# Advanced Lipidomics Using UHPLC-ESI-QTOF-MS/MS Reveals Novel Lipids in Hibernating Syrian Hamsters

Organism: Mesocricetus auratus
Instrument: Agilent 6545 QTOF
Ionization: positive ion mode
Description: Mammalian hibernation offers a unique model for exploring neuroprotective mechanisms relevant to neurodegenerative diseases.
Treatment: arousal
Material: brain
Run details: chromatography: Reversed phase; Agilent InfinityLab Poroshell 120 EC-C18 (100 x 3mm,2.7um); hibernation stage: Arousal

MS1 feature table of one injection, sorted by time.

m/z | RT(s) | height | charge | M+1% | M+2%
358.367 | 649 | 5.2e2 | - | - | -
796.522 | 650 | 4.2e3 | 1 | 51 | -
676.527 | 650 | 1.5e3 | 1 | 51 | -
984.469 | 650 | 9.0e2 | 1 | 59 | -
325.228 | 650 | 7.5e2 | - | - | -
838.511 | 650 | 6.6e2 | 1 | 66 | -
178.132 | 650 | 6.1e2 | - | - | -
316.234 | 651 | 8.3e2 | - | - | -
742.571 | 652 | 7.1e2 | 1 | 54 | -
246.928 | 652 | 5.3e2 | - | - | -
226.187 | 653 | 5.4e2 | - | - | -
120.091 | 654 | 1.7e3 | - | - | -
832.652 | 654 | 1.2e3 | 1 | 56 | -
279.093 | 654 | 7.6e2 | - | - | -
382.281 | 654 | 5.6e2 | - | - | -
252.158 | 656 | 6.7e2 | - | - | -
902.525 | 657 | 2.3e3 | 1 | 53 | -
1008.469 | 657 | 1.8e3 | 1 | 49 | -
862.512 | 657 | 1.3e3 | - | - | -
918.514 | 657 | 5.7e2 | - | - | -
269.035 | 657 | 5.3e2 | - | - | -
814.677 | 658 | 1.2e3 | 1 | 58 | -
178.125 | 658 | 9.4e2 | - | - | -
905.502 | 658 | 6.8e2 | - | - | -
860.519 | 658 | 6.1e2 | - | - | -
814.521 | 658 | 5.5e2 | - | - | -
938.596 | 658 | 5.4e2 | - | - | -
834.610 | 659 | 4.1e3 | 1 | 47 | -
815.634 | 659 | 1.7e3 | 1 | 61 | -
797.666 | 659 | 7.6e2 | - | - | -
928.518 | 660 | 7.7e2 | 1 | 54 | -
878.481 | 660 | 5.8e2 | - | - | -
863.518 | 660 | 5.3e2 | - | - | -
221.117 | 661 | 7.1e2 | - | - | -
135.044 | 661 | 7.0e2 | - | - | -
190.126 | 661 | 5.9e2 | - | - | -
318.279 | 661 | 5.6e2 | - | - | -
796.665 | 662 | 9.5e2 | - | - | -
313.274 | 663 | 8.6e2 | - | - | -
337.146 | 663 | 5.8e2 | - | - | -
858.597 | 663 | 5.8e2 | - | - | -
894.667 | 664 | 1.1e3 | 1 | 59 | -
864.527 | 664 | 1.0e3 | - | - | -
880.498 | 664 | 6.6e2 | - | - | -
728.593 | 664 | 5.6e2 | - | - | -
1146.324 | 665 | 3.4e3 | 1 | 107 | 97
870.669 | 665 | 1.7e3 | 1 | 68 | -
679.470 | 665 | 1.6e3 | - | - | -
801.620 | 665 | 1.5e3 | - | - | -
733.554 | 665 | 8.1e2 | - | - | -
133.086 | 665 | 7.8e2 | - | - | -
1092.487 | 665 | 5.3e2 | - | - | -
786.681 | 666 | 2.2e3 | 1 | 46 | 17
828.658 | 666 | 2.1e3 | 1 | 52 | -
461.286 | 666 | 1.6e3 | - | - | -
286.232 | 666 | 8.2e2 | - | - | -
172.097 | 666 | 6.3e2 | - | - | -
455.348 | 666 | 5.4e2 | - | - | -
904.540 | 667 | 2.4e3 | 1 | 57 | -
608.608 | 667 | 1.1e3 | 1 | 58 | -
792.582 | 667 | 1.1e3 | - | - | -
808.663 | 667 | 8.9e2 | 1 | 54 | -
862.631 | 667 | 8.4e2 | - | - | -
641.514 | 667 | 7.4e2 | - | - | -
930.536 | 667 | 7.3e2 | - | - | -
865.531 | 667 | 5.8e2 | - | - | -
829.513 | 667 | 5.4e2 | - | - | -
800.617 | 668 | 3.0e3 | - | - | -
834.679 | 668 | 2.7e3 | 1 | 48 | -
1010.485 | 668 | 1.7e3 | 1 | 56 | -
732.550 | 668 | 1.4e3 | - | - | -
936.618 | 668 | 1.3e3 | 1 | 61 | -
892.654 | 668 | 1.0e3 | 1 | 67 | -
129.109 | 668 | 7.9e2 | - | - | -
907.516 | 668 | 7.2e2 | - | - | -
385.179 | 668 | 6.0e2 | - | - | -
885.672 | 668 | 5.7e2 | - | - | -
886.673 | 668 | 5.3e2 | - | - | -
850.592 | 669 | 9.1e2 | - | - | -
465.332 | 669 | 7.4e2 | - | - | -
498.401 | 669 | 6.5e2 | - | - | -
862.529 | 669 | 6.3e2 | - | - | -
934.453 | 669 | 6.1e2 | - | - | -
920.529 | 669 | 6.0e2 | - | - | -
805.580 | 670 | 2.7e3 | 1 | 49 | 19
828.511 | 670 | 1.2e3 | - | - | -
357.147 | 670 | 7.4e2 | - | - | -
480.310 | 670 | 6.4e2 | - | - | -
226.135 | 670 | 5.7e2 | - | - | -
361.223 | 670 | 5.6e2 | - | - | -
1002.539 | 670 | 5.3e2 | - | - | -
1053.330 | 671 | 3.6e3 | 1 | 96 | 94
1012.303 | 671 | 2.5e3 | 1 | 89 | 82
371.163 | 671 | 7.8e2 | - | - | -
381.341 | 671 | 5.6e2 | - | - | -
100.113 | 671 | 5.5e2 | - | - | -
477.310 | 671 | 5.4e2 | - | - | -
824.617 | 672 | 1.5e3 | 1 | 42 | -
101.060 | 672 | 5.4e2 | - | - | -
592.566 | 673 | 1.9e3 | 1 | 36 | -
610.577 | 673 | 1.5e3 | 1 | 48 | -
892.606 | 673 | 1.1e3 | - | - | -
898.596 | 673 | 9.5e2 | - | - | -
802.626 | 673 | 5.2e2 | - | - | -
876.614 | 674 | 4.1e3 | 1 | 48 | 20
816.554 | 674 | 2.9e3 | 1 | 45 | -
811.589 | 674 | 2.4e3 | - | - | -
816.586 | 674 | 1.9e3 | - | - | -
355.368 | 674 | 7.5e2 | - | - | -
440.358 | 674 | 6.1e2 | - | - | -
922.540 | 674 | 5.6e2 | - | - | -
300.289 | 674 | 5.5e2 | - | - | -
499.410 | 674 | 5.5e2 | - | - | -
838.535 | 675 | 1.4e3 | 1 | 49 | -
428.377 | 675 | 9.7e2 | - | - | -
879.590 | 675 | 9.0e2 | - | - | -
792.554 | 675 | 8.8e2 | - | - | -
852.703 | 675 | 7.4e2 | - | - | -
700.635 | 675 | 6.3e2 | - | - | -
374.328 | 675 | 5.8e2 | - | - | -
841.650 | 676 | 2.3e3 | 1 | 53 | -
852.622 | 676 | 2.0e3 | 1 | 54 | -
860.615 | 676 | 7.9e2 | - | - | -
457.289 | 676 | 7.7e2 | - | - | -
559.378 | 676 | 6.9e2 | - | - | -
670.624 | 676 | 6.2e2 | - | - | -
559.431 | 676 | 6.1e2 | - | - | -
165.965 | 676 | 5.6e2 | - | - | -
652.411 | 676 | 5.6e2 | - | - | -
896.684 | 677 | 4.1e3 | 1 | 51 | 17
437.352 | 677 | 3.2e3 | - | - | -
902.629 | 677 | 2.2e3 | 1 | 51 | -
705.485 | 677 | 2.0e3 | 1 | 43 | -
960.469 | 677 | 1.8e3 | 1 | 54 | -
666.638 | 677 | 1.3e3 | - | - | -
429.376 | 677 | 1.2e3 | - | - | -
401.348 | 677 | 1.2e3 | - | - | -
758.569 | 677 | 1.2e3 | 1 | 66 | -
842.603 | 677 | 1.0e3 | - | - | -
819.641 | 677 | 9.4e2 | - | - | -
383.268 | 677 | 9.0e2 | - | - | -
462.292 | 677 | 8.8e2 | - | - | -
713.568 | 677 | 7.1e2 | - | - | -
1042.473 | 677 | 6.9e2 | - | - | -
769.628 | 678 | 2.9e3 | - | - | -
343.296 | 678 | 1.9e3 | 1 | 28 | -
814.512 | 678 | 1.9e3 | 1 | 50 | -
415.274 | 678 | 1.8e3 | 1 | 34 | -
857.500 | 678 | 1.6e3 | - | - | -
775.632 | 678 | 1.5e3 | - | - | -
880.521 | 678 | 1.2e3 | - | - | -
618.572 | 678 | 1.1e3 | 1 | 63 | -
732.560 | 678 | 1.0e3 | - | - | -
830.481 | 678 | 9.9e2 | 1 | 62 | -
515.347 | 678 | 8.9e2 | - | - | -
587.538 | 678 | 7.6e2 | - | - | -
457.411 | 678 | 7.3e2 | - | - | -
1456.108 | 679 | 2.5e3 | 1 | 98 | 51
766.514 | 679 | 1.7e3 | 1 | 51 | -
870.517 | 679 | 1.6e3 | 1 | 49 | -
784.646 | 679 | 1.4e3 | - | - | -
388.317 | 679 | 1.3e3 | - | - | -
636.592 | 679 | 1.2e3 | 1 | 60 | -
705.562 | 679 | 1.2e3 | - | - | -
584.525 | 679 | 1.2e3 | 1 | 54 | -
1522.054 | 679 | 1.2e3 | 1 | 103 | -
1478.089 | 679 | 1.2e3 | 1 | 107 | -
952.522 | 679 | 1.1e3 | 1 | 75 | -
742.608 | 679 | 1.0e3 | - | - | -
1500.071 | 679 | 1.0e3 | 1 | 108 | -
549.488 | 679 | 7.9e2 | - | - | -
918.623 | 679 | 7.6e2 | - | - | -
714.576 | 679 | 6.1e2 | - | - | -
1480.107 | 680 | 3.2e3 | 1 | 79 | 41
1524.069 | 680 | 2.1e3 | 1 | 60 | 51
1502.087 | 680 | 2.0e3 | 1 | 77 | 62
812.515 | 680 | 1.2e3 | 1 | 51 | -
443.344 | 680 | 1.1e3 | - | - | -
894.519 | 680 | 1.1e3 | - | - | -
838.515 | 680 | 1.0e3 | - | - | -
788.497 | 680 | 1.0e3 | - | - | -
1546.054 | 680 | 1.0e3 | 1 | 130 | -
881.511 | 680 | 8.1e2 | - | - | -
756.572 | 680 | 8.0e2 | - | - | -
416.373 | 680 | 6.7e2 | - | - | -
480.308 | 680 | 5.8e2 | - | - | -
878.525 | 681 | 2.9e3 | 1 | 60 | -
725.676 | 681 | 1.8e3 | 1 | 52 | -
711.661 | 681 | 1.5e3 | - | - | -
782.575 | 681 | 1.4e3 | 1 | 60 | -
312.362 | 681 | 1.1e3 | - | - | -
790.513 | 681 | 1.1e3 | 1 | 66 | -
984.471 | 681 | 1.0e3 | - | - | -
611.605 | 681 | 9.2e2 | - | - | -
230.248 | 681 | 8.3e2 | - | - | -
936.529 | 681 | 8.1e2 | - | - | -
152.107 | 681 | 8.0e2 | - | - | -
858.506 | 681 | 7.7e2 | - | - | -
673.523 | 681 | 7.3e2 | - | - | -
466.370 | 681 | 7.1e2 | - | - | -
273.185 | 681 | 6.7e2 | - | - | -
670.536 | 682 | 2.2e3 | 1 | 48 | -
363.311 | 682 | 1.1e3 | - | - | -
692.666 | 682 | 9.9e2 | - | - | -
739.692 | 682 | 9.8e2 | - | - | -
976.522 | 682 | 8.8e2 | - | - | -
765.576 | 682 | 7.7e2 | - | - | -
692.517 | 682 | 7.5e2 | - | - | -
699.660 | 682 | 6.3e2 | - | - | -
463.316 | 683 | 1.2e3 | - | - | -
528.438 | 683 | 6.3e2 | - | - | -
433.285 | 683 | 5.7e2 | - | - | -
617.513 | 684 | 4.1e3 | 1 | 40 | -
599.502 | 684 | 2.7e3 | - | - | -
1205.038 | 684 | 2.4e3 | 1 | 93 | -
313.274 | 684 | 2.2e3 | - | - | -
355.368 | 684 | 8.4e2 | - | - | -
196.181 | 684 | 8.4e2 | - | - | -
358.367 | 684 | 7.2e2 | - | - | -
537.533 | 684 | 7.1e2 | - | - | -
169.133 | 684 | 6.7e2 | - | - | -
464.430 | 684 | 6.4e2 | - | - | -
802.685 | 684 | 5.9e2 | - | - | -
453.398 | 685 | 1.5e3 | - | - | -
823.536 | 685 | 1.1e3 | - | - | -
711.588 | 685 | 7.8e2 | - | - | -
357.147 | 685 | 7.5e2 | - | - | -
584.473 | 686 | 2.5e3 | - | - | -
836.622 | 686 | 2.4e3 | - | - | -
817.693 | 686 | 1.8e3 | 1 | 36 | -
870.670 | 686 | 1.3e3 | 1 | 64 | -
285.335 | 686 | 9.6e2 | - | - | -
629.503 | 686 | 9.0e2 | - | - | -
333.299 | 686 | 6.8e2 | - | - | -
596.575 | 687 | 1.8e3 | 1 | 34 | -
972.529 | 687 | 1.4e3 | - | - | -
309.227 | 687 | 8.8e2 | - | - | -
104.107 | 688 | 2.0e3 | - | - | -
842.543 | 688 | 1.6e3 | - | - | -
948.588 | 688 | 9.8e2 | - | - | -
732.586 | 688 | 9.2e2 | - | - | -
386.381 | 688 | 6.5e2 | - | - | -
341.397 | 688 | 6.3e2 | - | - | -
169.170 | 688 | 6.0e2 | - | - | -
552.481 | 688 | 5.8e2 | - | - | -
609.593 | 689 | 2.4e3 | 1 | 44 | -
742.615 | 689 | 1.3e3 | 1 | 68 | -
928.645 | 689 | 1.3e3 | - | - | -
143.125 | 689 | 7.2e2 | - | - | -
495.479 | 689 | 7.2e2 | - | - | -
603.508 | 689 | 5.8e2 | - | - | -
862.625 | 690 | 4.2e3 | 1 | 59 | -
738.624 | 691 | 4.8e3 | 1 | 57 | -
794.592 | 691 | 4.2e3 | 1 | 45 | -
643.530 | 691 | 4.0e3 | 1 | 43 | -
798.538 | 691 | 3.1e3 | 1 | 52 | -
625.519 | 691 | 2.9e3 | - | - | -
770.570 | 691 | 2.4e3 | 1 | 67 | -
339.289 | 691 | 2.0e3 | - | - | -
798.092 | 691 | 1.8e3 | - | - | -
920.688 | 691 | 1.2e3 | 1 | 64 | -
540.303 | 691 | 1.1e3 | - | - | -
594.351 | 691 | 1.1e3 | - | - | -
792.554 | 691 | 1.1e3 | - | - | -
608.385 | 691 | 8.7e2 | - | - | -
880.541 | 691 | 7.7e2 | - | - | -
952.612 | 692 | 3.8e3 | 1 | 49 | -
888.645 | 692 | 1.5e3 | - | - | -
676.607 | 692 | 7.5e2 | - | - | -
840.550 | 693 | 4.6e3 | 1 | 54 | -
574.554 | 693 | 4.6e3 | 1 | 48 | 16
767.578 | 693 | 1.9e3 | - | - | -
974.603 | 693 | 1.8e3 | 1 | 63 | -
956.557 | 693 | 1.6e3 | 1 | 72 | -
742.537 | 693 | 1.4e3 | - | - | -
851.597 | 693 | 1.1e3 | - | - | -
950.561 | 693 | 8.4e2 | - | - | -
868.558 | 694 | 4.6e3 | 1 | 61 | 46
615.493 | 694 | 4.1e3 | 1 | 37 | -
610.540 | 694 | 3.8e3 | 1 | 59 | -
918.603 | 694 | 2.8e3 | - | - | -
990.598 | 694 | 2.0e3 | 1 | 57 | -
998.545 | 694 | 2.0e3 | 1 | 58 | -
862.700 | 694 | 1.9e3 | 1 | 49 | -
1599.208 | 694 | 1.9e3 | - | - | -
628.356 | 694 | 1.6e3 | - | - | -
575.501 | 694 | 1.4e3 | - | - | -
908.591 | 694 | 1.2e3 | - | - | -
850.592 | 694 | 1.1e3 | - | - | -
904.574 | 694 | 1.1e3 | - | - | -
389.397 | 694 | 1.1e3 | - | - | -
946.572 | 694 | 1.0e3 | - | - | -
831.595 | 694 | 8.8e2 | 1 | 82 | -
852.587 | 695 | 3.3e3 | 1 | 57 | 31
572.452 | 695 | 1.8e3 | - | - | -
824.108 | 695 | 1.7e3 | - | - | -
631.469 | 695 | 9.6e2 | - | - | -
676.634 | 696 | 3.1e3 | - | - | -
921.591 | 696 | 1.0e3 | - | - | -
505.386 | 697 | 4.0e3 | - | - | -
408.368 | 697 | 3.0e3 | - | - | -
612.592 | 697 | 2.9e3 | - | - | -
878.631 | 697 | 2.2e3 | - | - | -
600.519 | 697 | 1.4e3 | - | - | -
485.439 | 697 | 1.0e3 | - | - | -
427.388 | 697 | 1.0e3 | - | - | -
399.355 | 697 | 9.7e2 | - | - | -
444.379 | 698 | 4.8e3 | 1 | 33 | -
449.337 | 698 | 4.4e3 | - | - | -
716.557 | 698 | 3.9e3 | 1 | 43 | -
936.616 | 698 | 3.8e3 | - | - | -
892.652 | 698 | 3.2e3 | - | - | -
555.534 | 698 | 1.8e3 | - | - | -
598.576 | 698 | 1.7e3 | - | - | -
904.647 | 698 | 1.6e3 | - | - | -
872.537 | 698 | 1.5e3 | - | - | -
541.451 | 698 | 1.4e3 | - | - | -
838.710 | 698 | 1.3e3 | - | - | -
400.345 | 698 | 1.2e3 | - | - | -
601.520 | 698 | 1.1e3 | - | - | -
636.557 | 699 | 3.9e3 | 1 | 42 | -
800.556 | 699 | 3.5e3 | - | - | -
641.512 | 699 | 3.1e3 | 1 | 43 | -
590.547 | 699 | 2.9e3 | - | - | -
641.545 | 699 | 1.9e3 | - | - | -
497.425 | 699 | 1.6e3 | - | - | -
738.540 | 699 | 1.5e3 | - | - | -
677.582 | 699 | 1.3e3 | - | - | -
657.487 | 699 | 1.2e3 | - | - | -
715.548 | 699 | 8.4e2 | - | - | -
751.620 | 699 | 7.3e2 | - | - | -
824.604 | 700 | 2.4e3 | - | - | -
405.368 | 700 | 1.2e3 | - | - | -
889.574 | 700 | 1.1e3 | - | - | -
841.574 | 700 | 1.0e3 | - | - | -
452.394 | 701 | 4.4e3 | - | - | -
850.617 | 701 | 4.0e3 | 1 | 56 | -
149.023 | 701 | 3.7e3 | - | - | -
369.384 | 701 | 3.6e3 | 1 | 33 | -
864.646 | 701 | 3.5e3 | 1 | 69 | -
340.393 | 701 | 2.4e3 | - | - | -
916.645 | 701 | 2.1e3 | - | - | -
429.373 | 701 | 1.4e3 | - | - | -
922.699 | 701 | 1.2e3 | - | - | -
713.570 | 701 | 1.2e3 | - | - | -
364.342 | 701 | 1.1e3 | - | - | -
695.639 | 701 | 1.1e3 | - | - | -
409.372 | 701 | 9.5e2 | - | - | -
428.377 | 701 | 9.3e2 | - | - | -
666.610 | 701 | 8.0e2 | - | - | -
702.650 | 702 | 2.6e3 | 1 | 43 | -
606.459 | 702 | 1.6e3 | - | - | -
450.341 | 702 | 1.5e3 | - | - | -
853.687 | 702 | 1.4e3 | - | - | -
601.474 | 702 | 1.3e3 | - | - | -
754.631 | 702 | 8.6e2 | - | - | -
599.536 | 703 | 4.6e3 | 1 | 38 | -
369.337 | 703 | 3.4e3 | - | - | -
563.466 | 703 | 2.7e3 | - | - | -
419.315 | 703 | 2.5e3 | - | - | -
632.585 | 703 | 1.8e3 | - | - | -
558.509 | 703 | 1.8e3 | - | - | -
571.460 | 703 | 1.7e3 | - | - | -
477.369 | 703 | 1.6e3 | - | - | -
1098.302 | 703 | 1.1e3 | 1 | 106 | -
750.554 | 703 | 9.2e2 | - | - | -
279.159 | 703 | 8.7e2 | - | - | -
394.352 | 704 | 4.2e3 | - | - | -
580.567 | 704 | 3.9e3 | - | - | -
627.491 | 704 | 3.6e3 | - | - | -
602.548 | 704 | 3.3e3 | - | - | -
791.600 | 704 | 2.8e3 | - | - | -
483.409 | 704 | 2.6e3 | - | - | -
562.557 | 704 | 2.5e3 | - | - | -
658.510 | 704 | 2.2e3 | - | - | -
469.393 | 704 | 1.6e3 | - | - | -
666.687 | 704 | 1.3e3 | - | - | -
586.460 | 704 | 1.3e3 | - | - | -
613.513 | 704 | 1.2e3 | - | - | -
102.092 | 704 | 1.2e3 | - | - | -
884.727 | 704 | 1.1e3 | - | - | -
449.395 | 704 | 1.0e3 | - | - | -
413.266 | 704 | 7.7e2 | - | - | -
842.718 | 705 | 4.7e3 | - | - | -
512.415 | 705 | 4.3e3 | 1 | 35 | -
836.694 | 705 | 4.0e3 | - | - | -
815.715 | 705 | 3.8e3 | - | - | -
628.498 | 705 | 3.3e3 | 1 | 38 | -
648.555 | 705 | 2.1e3 | - | - | -
527.435 | 705 | 2.1e3 | - | - | -
888.569 | 705 | 1.8e3 | - | - | -
568.548 | 705 | 1.5e3 | - | - | -
825.690 | 705 | 1.2e3 | - | - | -
479.405 | 705 | 1.1e3 | - | - | -
596.509 | 705 | 1.1e3 | - | - | -
358.367 | 705 | 1.0e3 | - | - | -
682.627 | 705 | 9.4e2 | - | - | -
883.570 | 705 | 9.0e2 | - | - | -
385.178 | 705 | 8.9e2 | - | - | -
269.034 | 705 | 8.4e2 | - | - | -
